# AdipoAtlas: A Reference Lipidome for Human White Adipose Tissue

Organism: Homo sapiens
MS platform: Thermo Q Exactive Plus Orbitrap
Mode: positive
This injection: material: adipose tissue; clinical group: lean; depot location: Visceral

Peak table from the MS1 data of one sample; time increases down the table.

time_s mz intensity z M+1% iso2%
358 509.335 2.5e5 - - -
358 474.291 2.2e6 - - -
358 480.309 1.4e6 1 26 -
358 365.278 1.2e6 1 20 -
358 753.613 9.9e5 1 40 10
358 203.032 7.2e5 - - -
358 381.252 4.7e5 - - -
358 240.232 4.0e5 - - -
358 539.026 3.9e5 - - -
358 814.039 3.3e5 - - -
358 285.026 3.2e5 - - -
358 286.311 3.1e5 - - -
358 466.280 2.5e5 - - -
359 151.098 4.3e5 - - -
359 163.098 3.1e5 - - -
359 175.985 2.7e6 - - -
359 524.350 3.1e5 - - -
360 231.116 2.9e6 - - -
360 478.293 1.0e6 1 24 -
360 153.114 5.6e5 - - -
360 539.695 2.3e5 - - -
361 474.793 9.4e5 - - -
362 488.302 3.7e5 - - -
362 214.095 3.3e5 - - -
362 454.293 7.4e5 1 21 -
362 799.521 6.5e5 1 47 -
362 465.778 4.1e5 - - -
363 785.506 1.6e6 2 81 -
363 496.304 9.1e5 2 57 -
363 529.682 6.7e5 3 92 -
363 467.302 4.8e5 2 41 -
363 170.129 4.8e5 - - -
363 764.997 4.0e5 - - -
363 539.360 3.5e5 - - -
363 222.055 2.5e5 - - -
364 800.023 5.1e5 2 59 -
364 489.777 3.7e5 - - -
365 342.176 5.2e5 - - -
365 476.769 4.3e5 - - -
365 218.937 4.1e5 - - -
